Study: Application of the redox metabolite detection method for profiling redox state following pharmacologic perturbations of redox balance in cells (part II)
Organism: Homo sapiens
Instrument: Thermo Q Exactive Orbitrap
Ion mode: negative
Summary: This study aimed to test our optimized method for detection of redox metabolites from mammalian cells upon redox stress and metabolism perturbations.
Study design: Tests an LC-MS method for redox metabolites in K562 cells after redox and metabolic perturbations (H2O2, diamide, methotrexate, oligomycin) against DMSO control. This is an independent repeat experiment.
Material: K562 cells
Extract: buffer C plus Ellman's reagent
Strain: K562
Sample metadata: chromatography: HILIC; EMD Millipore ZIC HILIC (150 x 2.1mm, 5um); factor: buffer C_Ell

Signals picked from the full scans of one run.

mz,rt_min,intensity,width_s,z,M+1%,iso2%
148.965,11.78,1.5e5,11,-,-,-
264.952,11.78,1.4e5,12,-,-,-
244.953,11.78,1.3e5,10,-,-,-
286.934,11.78,1.0e5,10,-,-,-
409.100,11.78,9.5e4,12,-,-,-
829.085,11.78,8.3e4,13,-,-,-
753.090,11.78,7.6e4,11,-,-,-
279.036,11.78,6.6e4,11,-,-,-
197.999,11.78,6.5e4,26,-,-,-
359.003,11.79,4.7e5,11,1,10,-
562.949,11.79,2.5e5,12,1,29,10
246.942,11.79,6.3e4,10,-,-,-
633.130,11.81,4.5e5,12,1,24,12
709.126,11.81,2.0e5,13,1,18,-
197.978,11.81,2.0e5,39,-,-,-
731.108,11.81,1.8e5,15,-,-,-
275.089,11.81,1.6e5,11,1,5,-
225.538,11.81,1.1e5,10,-,-,-
667.067,11.81,8.0e4,12,1,40,52
617.155,11.81,7.7e4,13,1,31,-
655.112,11.81,6.3e4,12,1,30,-
851.069,11.81,6.2e4,11,-,-,-
452.083,11.83,2.9e5,12,1,16,-
91.022,11.85,7.8e5,9,-,-,-
377.014,11.85,6.9e5,14,1,10,4
588.077,11.85,5.0e5,13,1,23,3
179.020,11.85,2.3e5,17,-,-,-
306.067,11.85,1.2e5,9,2,26,-
100.988,11.85,8.7e4,26,-,-,-
313.005,11.85,7.1e4,23,-,-,-
347.003,11.85,6.5e4,9,-,-,-
265.020,11.88,1.2e5,12,-,-,-
293.534,11.88,7.7e4,12,-,-,-
273.002,11.90,1.1e5,10,-,-,-
602.921,11.92,4.3e5,7,1,11,-
186.965,11.92,1.1e5,13,-,-,-
443.001,11.92,7.4e4,5,-,-,-
297.000,11.92,6.8e4,10,-,-,-
338.005,11.92,6.5e4,22,-,-,-
550.923,11.92,6.3e4,9,2,38,-
261.073,11.94,5.7e5,13,1,11,-
542.928,11.94,8.6e4,9,-,-,-
520.908,11.96,3.7e5,11,1,12,-
493.947,11.96,3.2e5,9,2,45,-
501.935,11.96,1.7e5,8,-,-,-
618.887,11.96,1.3e5,8,-,-,-
176.927,11.96,1.3e5,11,-,-,-
526.911,11.96,1.0e5,12,1,35,-
472.978,11.96,9.7e4,14,-,-,-
512.924,11.96,8.9e4,7,-,-,-
74.994,11.96,5.9e4,13,-,-,-
282.953,11.98,6.4e5,8,-,-,-
370.970,11.98,1.0e5,8,-,-,-
542.890,11.98,6.5e4,10,-,-,-
372.986,11.99,8.8e5,8,1,9,4
264.943,11.99,6.7e5,9,1,3,5
272.992,11.99,5.0e5,8,1,9,6
247.057,11.99,4.2e5,10,1,11,-
323.029,11.99,3.9e5,17,1,11,-
194.936,11.99,3.4e5,17,-,-,-
306.998,11.99,3.2e5,8,-,-,-
304.982,11.99,2.8e5,7,-,-,-
111.020,11.99,1.8e5,17,-,-,-
392.904,11.99,1.6e5,16,1,25,12
252.960,11.99,1.6e5,15,-,-,-
496.989,11.99,1.4e5,15,1,14,-
229.047,11.99,1.4e5,12,-,-,-
359.990,11.99,1.2e5,13,-,-,-
112.988,11.99,1.1e5,15,-,-,-
158.925,11.99,1.1e5,22,-,-,-
522.941,11.99,9.2e4,11,1,20,44
561.913,11.99,9.2e4,9,-,-,-
553.925,11.99,9.1e4,8,-,-,-
163.062,11.99,8.1e4,104,-,-,-
195.051,11.99,7.5e4,20,-,-,-
300.951,11.99,7.3e4,10,-,-,-
603.912,11.99,7.2e4,11,-,-,-
302.967,11.99,6.3e4,8,-,-,-
482.990,12.01,1.2e5,12,-,-,-
624.894,12.01,1.1e5,12,-,-,-
268.997,12.03,2.7e5,12,-,-,-
618.878,12.03,1.7e5,11,1,21,-
96.956,12.03,1.2e5,7,-,-,-
204.999,12.03,1.1e5,22,-,-,-
124.041,12.03,7.4e4,52,-,-,-
359.041,12.03,6.0e4,5,-,-,-
483.008,12.03,5.9e4,11,-,-,-
602.911,12.07,6.2e5,11,-,-,-
442.018,12.07,4.8e5,16,-,-,-
252.463,12.07,2.8e5,15,-,-,-
492.933,12.07,2.1e5,14,-,-,-
966.937,12.07,1.8e5,13,-,-,-
988.914,12.07,1.6e5,13,-,-,-
300.946,12.07,8.4e4,4,-,-,-
500.962,12.07,7.9e4,11,-,-,-
200.994,12.07,7.0e4,13,-,-,-
604.896,12.07,6.9e4,9,-,-,-
415.956,12.09,1.8e5,16,-,-,-
91.022,12.10,8.7e5,26,-,-,-
97.959,12.10,3.1e5,11,-,-,-
388.936,12.10,2.3e5,10,1,8,-
194.920,12.10,2.1e5,9,-,-,-
700.883,12.10,1.7e5,22,-,-,-
152.918,12.10,1.7e5,17,-,-,-
174.938,12.10,1.4e5,17,-,-,-
539.984,12.10,1.2e5,8,-,-,-
151.040,12.10,1.1e5,68,-,-,-
716.848,12.10,1.1e5,9,-,-,-
603.900,12.10,9.7e4,9,-,-,-
308.049,12.10,8.2e4,10,-,-,-
288.918,12.10,7.2e4,49,-,-,-
178.913,12.10,6.5e4,9,-,-,-
211.002,12.10,6.3e4,13,-,-,-
79.957,12.10,6.0e4,11,-,-,-
92.022,12.10,5.9e4,78,-,-,-
290.968,12.12,5.4e5,12,-,-,-
580.930,12.12,1.5e5,11,-,-,-
118.942,12.14,6.0e5,17,-,-,-
138.971,12.14,5.5e5,17,-,-,-
176.917,12.14,5.4e5,15,-,-,-
195.927,12.14,4.7e5,15,-,-,-
336.859,12.14,4.5e5,12,-,-,-
330.842,12.14,2.6e5,10,-,-,-
218.905,12.14,2.2e5,13,-,-,-
129.092,12.14,1.9e5,178,-,-,-
314.865,12.14,1.1e5,10,-,-,-
232.884,12.14,9.0e4,12,-,-,-
88.040,12.14,7.5e4,11,-,-,-
434.826,12.14,7.4e4,7,-,-,-
85.030,12.17,5.4e5,13,-,-,-
96.963,12.17,1.7e5,15,-,-,-
314.877,12.17,1.4e5,10,-,-,-
168.013,12.17,8.4e4,98,-,-,-
232.875,12.17,7.7e4,11,-,-,-
456.808,12.17,7.5e4,12,-,-,-
198.919,12.17,6.5e4,15,-,-,-
942.911,12.17,6.4e4,11,-,-,-
377.994,12.17,6.2e4,9,-,-,-
338.855,12.17,6.0e4,11,-,-,-
676.859,12.19,6.3e4,11,-,-,-
436.957,12.21,6.0e5,13,1,9,8
556.908,12.21,2.0e5,11,-,-,-
340.994,12.21,1.9e5,20,-,-,-
259.023,12.21,1.8e5,22,-,-,-
186.005,12.21,1.8e5,15,-,-,-
93.035,12.21,1.2e5,104,-,-,-
391.033,12.21,1.1e5,10,-,-,-
294.994,12.23,9.4e4,20,-,-,-
288.987,12.25,9.5e5,11,1,8,6
168.991,12.25,3.9e5,17,-,-,-
458.938,12.25,2.8e5,13,-,-,-
212.989,12.25,2.3e5,15,-,-,-
310.969,12.25,2.0e5,12,-,-,-
579.946,12.25,1.6e5,12,1,17,-
112.988,12.25,9.1e4,9,-,-,-
231.000,12.25,7.5e4,17,-,-,-
336.869,12.25,6.6e4,8,-,-,-
578.889,12.25,6.2e4,9,-,-,-
154.015,12.28,6.0e5,17,-,-,-
124.017,12.28,1.7e5,17,-,-,-
251.970,12.28,1.1e5,15,-,-,-
142.015,12.28,8.2e4,20,-,-,-
409.044,12.28,7.3e4,8,-,-,-
137.025,12.28,6.2e4,20,-,-,-
339.993,12.30,4.6e5,26,-,-,-
463.005,12.30,6.3e4,10,-,-,-
604.071,12.32,3.5e5,13,1,23,10
216.015,12.32,2.8e5,15,-,-,-
191.011,12.32,2.4e5,22,-,-,-
406.993,12.32,1.4e5,14,1,18,-
365.037,12.32,6.9e4,10,-,-,-
123.009,12.32,6.6e4,15,-,-,-
678.989,12.32,6.0e4,18,1,19,-
402.012,12.36,3.6e5,19,-,-,-
503.946,12.36,2.9e5,21,1,45,-
207.015,12.36,1.2e5,17,-,-,-
462.067,12.36,1.2e5,11,1,24,-
230.530,12.36,8.7e4,12,2,32,-
252.469,12.36,8.4e4,13,-,-,-
106.996,12.39,9.9e5,33,-,-,-
251.470,12.39,5.3e5,16,-,-,-
369.000,12.39,3.9e5,21,-,-,-
191.029,12.39,2.3e5,13,-,-,-
286.920,12.39,1.6e5,75,-,-,-
216.919,12.39,1.3e5,26,-,-,-
601.937,12.39,1.1e5,11,-,-,-
163.025,12.39,8.8e4,17,-,-,-
537.935,12.39,7.7e4,20,-,-,-
260.475,12.39,6.8e4,4,-,-,-
821.978,12.39,6.5e4,15,-,-,-
190.949,12.39,6.0e4,20,-,-,-
402.046,12.41,7.6e4,10,-,-,-
91.022,12.43,8.8e5,9,-,-,-
360.971,12.43,3.7e5,33,1,10,-
388.976,12.43,6.7e4,11,-,-,-
503.961,12.45,1.2e5,21,-,-,-
123.999,12.47,8.5e5,28,-,-,-
212.003,12.47,8.4e4,22,-,-,-
251.042,12.47,6.6e4,12,-,-,-
286.068,12.47,6.0e4,8,-,-,-
94.981,12.50,1.0e6,37,-,-,-
131.083,12.50,3.5e5,17,-,-,-
304.079,12.50,2.6e5,11,1,14,-
122.968,12.50,7.8e4,15,-,-,-
136.994,12.54,1.3e5,13,-,-,-
118.952,12.54,9.9e4,17,-,-,-
158.944,12.54,7.4e4,13,-,-,-
198.918,12.54,6.6e4,13,-,-,-
122.025,12.57,8.3e4,24,-,-,-
220.147,12.57,5.8e4,7,-,-,-
115.077,12.61,3.9e5,170,-,-,-
176.936,12.61,1.5e5,22,-,-,-
121.041,12.61,1.0e5,17,-,-,-
247.010,12.61,9.7e4,7,-,-,-
371.067,12.61,7.4e4,7,-,-,-
325.933,12.61,6.7e4,7,-,-,-
422.088,12.65,4.3e5,10,1,19,-
244.997,12.65,2.2e5,12,-,-,-
220.972,12.65,1.3e5,7,-,-,-
310.979,12.65,1.2e5,23,-,-,-
239.060,12.65,1.1e5,7,-,-,-
256.237,12.65,9.4e4,7,-,-,-
336.888,12.65,7.9e4,7,-,-,-
539.925,12.65,7.9e4,7,-,-,-
434.864,12.65,7.1e4,9,-,-,-
197.968,12.68,5.3e5,13,-,-,-
460.901,12.68,4.7e5,49,1,33,-
153.990,12.68,4.5e5,13,-,-,-
602.922,12.68,1.5e5,9,-,-,-
581.948,12.68,1.2e5,7,-,-,-
500.973,12.68,1.0e5,7,-,-,-
138.986,12.72,3.3e5,22,-,-,-
392.905,12.72,1.4e5,7,-,-,-
221.964,12.72,1.2e5,9,-,-,-
434.927,12.72,1.1e5,9,1,6,-
335.017,12.72,1.0e5,7,-,-,-
458.903,12.75,8.7e5,50,-,-,-
108.000,12.75,8.3e5,22,-,-,-
136.994,12.75,8.0e5,15,-,-,-
98.490,12.75,5.9e5,20,-,-,-
89.024,12.75,5.3e5,120,-,-,-
154.985,12.75,5.1e5,13,-,-,-
168.984,12.75,4.2e5,15,-,-,-
80.965,12.75,3.8e5,181,-,-,-
154.994,12.75,2.9e5,20,-,-,-
409.075,12.75,1.9e5,7,-,-,-
458.949,12.75,1.5e5,7,-,-,-
314.906,12.75,1.4e5,7,-,-,-
421.227,12.75,1.3e5,13,-,-,-
257.966,12.75,1.3e5,7,-,-,-
639.941,12.77,1.2e5,15,1,22,-
107.991,12.79,1.0e6,17,-,-,-
135.986,12.79,9.0e5,13,-,-,-
198.002,12.79,8.8e5,17,-,-,-
197.955,12.79,8.6e5,9,-,-,-
108.992,12.79,6.2e5,17,-,-,-
154.997,12.79,4.6e5,15,-,-,-
167.989,12.79,4.2e5,15,-,-,-
538.921,12.79,2.0e5,16,1,43,-
227.202,12.79,2.0e5,36,-,-,-
317.937,12.79,1.5e5,7,-,-,-
633.924,12.79,1.4e5,9,-,-,-
411.997,12.79,1.3e5,16,-,-,-
91.022,12.83,1.0e6,28,-,-,-
169.992,12.83,9.4e5,24,-,-,-
317.946,12.83,8.0e5,20,-,-,-
198.008,12.83,3.2e5,15,-,-,-
199.171,12.83,2.5e5,360,-,-,-
226.018,12.83,2.4e5,6,-,-,-
440.945,12.83,2.3e5,10,1,6,-
197.963,12.83,2.1e5,9,-,-,-
130.087,12.83,1.5e5,142,-,-,-
459.906,12.83,1.4e5,42,-,-,-
251.962,12.83,1.1e5,6,-,-,-
399.011,12.83,1.1e5,6,-,-,-
532.905,12.83,9.2e4,13,-,-,-
308.980,12.83,8.6e4,6,-,-,-
496.902,12.83,8.1e4,6,-,-,-
420.958,12.86,2.0e5,15,-,-,-
253.944,12.86,2.0e5,14,-,-,-
415.923,12.86,1.6e5,9,-,-,-
85.030,12.86,1.5e5,9,-,-,-
339.928,12.86,1.5e5,12,-,-,-
437.906,12.86,1.4e5,11,-,-,-
251.470,12.86,1.4e5,7,-,-,-
290.968,12.86,1.2e5,7,-,-,-
250.145,12.86,1.0e5,7,-,-,-
281.969,12.86,9.2e4,7,-,-,-
396.961,12.86,8.7e4,11,-,-,-
480.931,12.86,8.1e4,7,-,-,-
362.993,12.86,7.9e4,7,-,-,-
277.145,12.86,7.9e4,7,-,-,-
147.030,12.90,7.0e5,17,-,-,-
337.042,12.90,2.6e5,12,-,-,-
259.961,12.90,2.3e5,14,-,-,-
223.028,12.90,9.9e4,7,-,-,-
288.917,12.90,8.5e4,12,-,-,-
239.060,12.90,8.0e4,151,-,-,-
293.937,12.90,7.0e4,12,-,-,-
602.923,12.90,6.5e4,7,-,-,-
333.019,12.90,6.5e4,7,-,-,-
456.910,12.90,6.2e4,7,-,-,-
101.061,12.94,2.3e5,118,-,-,-
250.145,12.97,9.3e4,9,-,-,-
251.962,12.97,9.1e4,7,-,-,-
289.010,13.01,6.4e4,10,-,-,-
663.926,13.01,6.2e4,16,-,-,-
572.485,13.01,6.0e4,9,-,-,-
698.991,13.03,1.2e5,15,-,-,-
116.983,13.04,5.8e5,15,-,-,-
601.011,13.04,3.6e5,13,1,20,10
73.030,13.04,3.1e5,41,-,-,-
402.996,13.04,2.0e5,14,-,-,-
87.045,13.04,1.6e5,177,-,-,-
362.052,13.04,7.0e4,13,-,-,-
118.041,13.04,5.9e4,107,-,-,-
72.993,13.04,5.9e4,11,-,-,-
543.950,13.06,5.8e5,24,1,30,22
559.932,13.06,2.1e5,21,1,13,-
216.015,13.08,1.0e6,20,1,7,-
94.981,13.08,1.0e6,13,-,-,-
209.031,13.08,2.8e5,59,-,-,-
172.025,13.08,2.6e5,22,-,-,-
442.018,13.08,2.3e5,20,-,-,-
125.024,13.08,1.9e5,20,-,-,-
85.030,13.08,1.5e5,115,-,-,-
286.920,13.08,1.4e5,27,-,-,-
622.994,13.08,1.4e5,13,1,17,-
105.019,13.08,1.2e5,256,-,-,-
543.969,13.08,1.2e5,13,-,-,-
74.991,13.08,9.0e4,299,-,-,-
565.934,13.08,8.8e4,20,1,33,-
157.087,13.08,7.4e4,341,-,-,-
256.237,13.08,6.7e4,14,-,-,-
616.978,13.08,5.9e4,13,-,-,-
271.473,13.12,2.6e5,23,-,-,-
386.034,13.12,1.8e5,11,1,10,-
84.009,13.12,1.8e5,199,-,-,-
134.047,13.12,1.2e5,271,-,-,-
81.046,13.12,1.0e5,177,-,-,-
641.944,13.12,9.4e4,18,-,-,-
124.040,13.12,8.4e4,341,-,-,-
168.013,13.12,7.5e4,74,-,-,-
118.005,13.12,7.3e4,52,-,-,-
92.022,13.12,6.8e4,44,-,-,-
121.041,13.12,6.5e4,63,-,-,-
174.947,13.12,6.4e4,55,-,-,-
361.042,13.15,4.4e5,14,1,11,4
100.986,13.15,2.4e5,122,-,-,-
226.030,13.15,1.8e5,12,-,-,-
367.053,13.15,7.5e4,20,-,-,-
91.022,13.19,8.5e5,15,-,-,-
453.067,13.19,2.9e5,13,1,16,6
143.035,13.19,6.0e4,124,-,-,-
240.054,13.23,1.2e5,12,-,-,-
356.027,13.23,1.1e5,16,-,-,-
192.920,13.23,9.0e4,28,-,-,-
129.039,13.23,6.6e4,210,-,-,-
349.042,13.26,1.2e5,15,-,-,-
312.037,13.26,6.8e4,18,-,-,-
152.927,13.30,9.2e4,33,-,-,-
323.147,13.30,7.4e4,15,1,17,-
94.981,13.34,9.5e5,15,-,-,-
128.035,13.34,9.1e5,15,-,-,-
189.004,13.34,7.1e5,13,1,8,-
198.004,13.34,5.1e5,57,-,-,-
295.886,13.34,1.3e5,23,-,-,-
118.952,13.34,1.3e5,59,-,-,-
224.916,13.34,1.3e5,26,-,-,-
297.883,13.34,1.1e5,13,-,-,-
143.108,13.37,5.3e5,11,-,-,-
153.067,13.37,1.9e5,26,-,-,-
194.947,13.37,1.3e5,39,-,-,-
188.940,13.37,1.2e5,48,-,-,-
222.915,13.37,8.5e4,19,-,-,-
220.900,13.37,7.9e4,27,-,-,-
260.893,13.37,6.6e4,25,-,-,-
158.944,13.41,1.4e5,44,-,-,-
198.918,13.41,8.1e4,55,-,-,-
216.929,13.44,2.1e5,68,-,-,-
122.968,13.44,1.4e5,52,-,-,-
385.017,13.44,8.5e4,22,-,-,-
197.979,13.44,5.8e4,11,-,-,-
154.015,13.48,1.6e5,124,-,-,-
135.971,13.48,1.4e5,192,-,-,-
327.032,13.48,7.7e4,18,-,-,-
285.038,13.48,7.3e4,22,-,-,-
281.022,13.48,7.0e4,24,-,-,-
348.030,13.48,6.2e4,21,1,25,-
287.039,13.50,1.1e5,15,-,-,-
187.966,13.52,1.4e5,15,-,-,-
161.046,13.52,1.1e5,282,-,-,-
112.988,13.52,9.4e4,7,-,-,-
143.976,13.52,6.5e4,13,-,-,-
142.999,13.52,6.1e4,20,-,-,-
313.186,13.54,1.9e5,16,1,13,-
143.108,13.55,4.8e5,9,-,-,-
347.026,13.55,4.0e5,21,-,-,-
265.057,13.55,3.4e5,20,1,7,-
185.091,13.55,1.4e5,20,-,-,-
